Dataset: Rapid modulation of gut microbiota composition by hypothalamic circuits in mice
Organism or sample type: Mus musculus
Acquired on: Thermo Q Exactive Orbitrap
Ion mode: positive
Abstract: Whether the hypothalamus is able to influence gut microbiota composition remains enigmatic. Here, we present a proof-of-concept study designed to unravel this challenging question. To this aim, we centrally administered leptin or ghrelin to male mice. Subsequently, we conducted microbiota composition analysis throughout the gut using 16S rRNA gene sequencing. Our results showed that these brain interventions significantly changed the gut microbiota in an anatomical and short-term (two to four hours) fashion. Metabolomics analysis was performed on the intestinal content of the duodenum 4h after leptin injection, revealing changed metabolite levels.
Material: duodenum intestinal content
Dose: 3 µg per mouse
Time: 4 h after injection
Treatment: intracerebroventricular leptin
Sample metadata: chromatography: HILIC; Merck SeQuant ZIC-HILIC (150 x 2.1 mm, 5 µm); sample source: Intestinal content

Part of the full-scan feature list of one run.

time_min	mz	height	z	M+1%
5.76	442.352	3.7e5	1	22
5.76	356.243	2.3e5	1	20
5.76	178.123	2.0e5	-	-
5.76	416.337	1.7e5	-	-
5.76	103.131	1.7e5	-	-
5.76	228.159	6.9e4	-	-
5.76	410.104	4.3e4	-	-
5.82	452.300	8.4e5	-	-
5.82	146.980	6.9e5	-	-
5.82	450.284	6.4e5	1	28
5.82	492.186	4.9e5	1	28
5.82	114.128	4.4e5	-	-
5.82	130.123	3.8e5	-	-
5.82	414.285	2.2e5	-	-
5.82	190.097	1.9e5	-	-
5.82	330.227	4.6e4	-	-
5.87	426.284	1.3e6	1	26
5.87	264.159	7.3e5	1	17
5.87	132.102	6.6e5	-	-
5.87	82.048	6.3e5	-	-
5.87	174.149	3.6e5	-	-
5.87	83.081	2.4e5	-	-
5.87	412.269	1.3e5	-	-
5.87	206.117	1.3e5	-	-
5.87	119.138	1.1e5	-	-
5.87	410.253	8.5e4	-	-
5.87	206.048	6.7e4	-	-
5.87	413.184	6.3e4	-	-
5.87	184.133	5.5e4	-	-
5.87	98.096	4.2e4	-	-
5.92	116.107	8.1e5	-	-
5.92	67.042	2.7e5	-	-
5.92	142.122	1.7e5	-	-
5.92	771.380	9.4e4	-	-
5.92	534.345	8.8e4	-	-
5.92	155.118	5.3e4	-	-
5.98	88.112	7.4e5	-	-
5.98	190.050	2.2e5	-	-
5.98	124.087	1.4e5	-	-
5.98	125.107	1.1e5	-	-
5.98	227.139	9.5e4	-	-
5.98	654.381	6.8e4	-	-
5.98	83.046	5.0e4	-	-
5.98	126.091	4.9e4	-	-
5.98	182.081	3.2e4	-	-
6.03	328.320	7.7e5	1	24
6.03	60.045	5.0e5	-	-
6.03	158.154	4.8e5	-	-
6.03	200.164	2.9e5	1	12
6.03	149.107	1.2e5	-	-
6.03	97.076	7.7e4	-	-
6.03	310.310	3.5e4	-	-
6.03	500.295	3.2e4	-	-
6.08	144.138	1.4e6	1	7
6.08	282.279	8.6e5	-	-
6.08	593.333	2.8e5	1	48
6.08	316.211	1.6e5	-	-
6.08	322.175	1.5e5	-	-
6.08	180.102	1.3e5	-	-
6.08	534.361	6.6e4	-	-
6.08	591.316	6.0e4	-	-
6.08	145.108	5.7e4	-	-
6.08	470.383	5.6e4	-	-
6.08	280.263	4.2e4	-	-
6.08	373.207	3.9e4	-	-
6.14	132.102	1.5e6	1	6
6.14	400.269	7.5e5	1	21
6.14	300.199	5.2e5	-	-
6.14	112.112	5.0e5	-	-
6.14	131.089	4.9e5	-	-
6.14	205.082	2.5e5	-	-
6.14	424.269	1.2e5	1	33
6.14	438.320	9.5e4	-	-
6.14	343.197	4.8e4	-	-
6.19	358.269	9.4e5	-	-
6.19	217.154	8.7e5	-	-
6.19	164.074	5.9e5	-	-
6.19	165.102	3.7e5	-	-
6.19	302.305	3.5e5	-	-
6.19	167.154	3.1e5	-	-
6.19	201.123	1.3e5	-	-
6.19	141.102	1.0e5	-	-
6.19	135.091	6.9e4	-	-
6.19	575.371	5.3e4	-	-
6.19	110.096	3.7e4	-	-
6.19	192.102	3.6e4	-	-
6.25	174.124	2.7e5	-	-
6.25	83.081	2.5e5	-	-
6.25	250.143	1.4e5	-	-
6.25	455.322	1.2e5	-	-
6.25	249.108	9.9e4	-	-
6.30	248.131	1.9e5	-	-
6.30	350.207	1.7e5	-	-
6.30	761.301	1.5e5	-	-
6.30	246.108	9.6e4	-	-
6.30	251.139	9.4e4	-	-
6.30	81.042	6.7e4	-	-
6.30	226.144	4.1e4	-	-
6.30	303.170	3.2e4	-	-
6.36	102.091	1.4e6	-	-
